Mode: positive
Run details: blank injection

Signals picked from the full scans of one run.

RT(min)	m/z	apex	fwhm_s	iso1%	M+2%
0.60	140.0703	2.3e4	33	-	-
0.60	340.1645	1.6e4	83	-	-
0.60	246.1333	1.2e4	24	-	-
0.60	787.6033	1.1e4	18	-	-
0.60	209.1536	1.0e4	12	-	-
0.60	288.1926	9.7e3	25	-	-
0.63	187.1440	1.5e4	55	-	-
0.63	222.1486	1.3e4	34	-	-
0.66	91.0547	1.0e4	24	-	-
0.69	144.0806	1.0e4	14	-	-
0.69	93.0452	9.6e3	17	-	-
0.73	359.1354	1.5e4	24	-	-
0.73	142.0974	1.5e4	38	-	-
0.73	164.0917	1.2e4	18	-	-
0.73	681.4818	9.1e3	18	-	-
0.76	242.2223	3.2e4	40	-	-
0.76	231.1431	1.5e4	49	-	-
0.76	218.1021	1.4e4	77	-	-
0.76	735.5712	1.3e4	14	-	-
0.76	87.0922	9.8e3	16	-	-
0.80	192.9973	1.1e4	14	-	-
0.80	217.0830	9.9e3	15	-	-
0.83	162.0760	1.6e4	61	-	-
0.83	184.1080	1.3e4	37	-	-
0.83	224.1279	1.0e4	41	-	-
0.83	133.0760	8.8e3	33	-	-
0.86	89.0602	1.3e4	47	-	-
0.86	115.0756	1.0e4	38	-	-
0.86	279.0733	1.0e4	18	-	-
0.86	96.0576	8.0e3	20	-	-
0.89	183.1127	4.6e4	334	-	-
0.89	130.0742	1.7e4	97	-	-
0.89	151.9748	1.6e4	18	-	-
0.89	142.0498	1.5e4	47	-	-
0.89	89.1159	1.4e4	49	-	-
0.89	182.1175	1.3e4	38	-	-
0.89	203.0812	1.2e4	10	-	-
0.89	226.1070	1.2e4	18	-	-
0.89	353.2188	9.9e3	26	-	-
0.89	244.1328	9.5e3	28	-	-
0.89	330.2035	8.6e3	12	-	-
0.93	173.0920	1.6e4	19	-	-
0.93	283.2820	1.5e4	73	-	-
0.93	119.0605	1.4e4	45	-	-
0.93	182.1539	1.3e4	30	-	-
0.93	99.0809	1.3e4	30	-	-
0.93	121.0649	8.5e3	18	-	-
0.96	119.0856	1.3e4	18	-	-
0.96	386.0929	1.3e4	18	-	-
0.96	164.0818	1.2e4	24	-	-
0.96	536.1646	1.2e4	31	-	-
0.96	150.1277	1.0e4	31	-	-
1.02	143.1543	3.0e4	39	-	-
1.02	331.9879	1.7e4	18	-	-
1.02	170.1539	1.4e4	43	-	-
1.02	149.0232	1.2e4	24	-	-
1.02	401.2469	1.0e4	12	-	-
1.06	94.0625	1.5e4	86	-	-
1.09	186.2215	3.1e4	220	-	-
1.09	246.1701	1.7e4	45	-	-
1.09	193.1433	1.4e4	30	-	-
1.09	207.1591	1.4e4	53	-	-
1.09	359.1356	1.0e4	14	-	-
1.12	231.1589	1.4e4	16	-	-
1.12	144.0807	1.4e4	18	-	-
1.12	194.1287	1.3e4	33	-	-
1.12	158.0964	1.3e4	43	-	-
1.12	206.0076	1.1e4	14	-	-
1.16	173.1648	2.4e4	97	-	-
1.16	200.1280	1.9e4	30	-	-
1.16	371.0287	1.4e4	22	-	-
1.16	302.1956	1.3e4	53	-	-
1.16	212.1276	1.2e4	36	-	-
1.16	170.0923	1.1e4	16	-	-
1.16	199.1692	1.1e4	20	-	-
1.19	183.9925	1.7e4	71	-	-
1.19	142.1168	1.4e4	36	-	-
1.19	70.0658	1.3e4	32	-	-
1.19	266.2322	1.3e4	26	-	-
1.19	144.0654	1.1e4	18	-	-
1.19	119.0924	9.1e3	25	-	-
1.23	163.0864	1.2e4	16	-	-
1.23	336.1803	9.4e3	16	-	-
1.26	154.0974	1.9e4	97	-	-
1.26	164.0916	1.4e4	8	-	-
1.26	241.1431	1.3e4	15	-	-
1.26	610.1841	1.1e4	16	-	-
1.26	127.0732	1.0e4	33	-	-
1.26	261.1596	9.2e3	17	-	-
1.29	253.0939	1.9e4	41	-	-
1.29	269.1381	1.3e4	21	-	-
1.29	787.6028	1.0e4	25	-	-
1.29	124.0829	9.8e3	19	-	-
1.29	182.0672	8.9e3	18	-	-
1.29	112.0893	8.7e3	19	-	-
1.35	173.0921	1.4e4	16	-	-
1.35	405.1989	1.1e4	12	-	-
1.38	187.1440	1.5e4	16	-	-
1.38	259.1047	1.3e4	17	-	-
1.38	150.0661	1.2e4	22	-	-
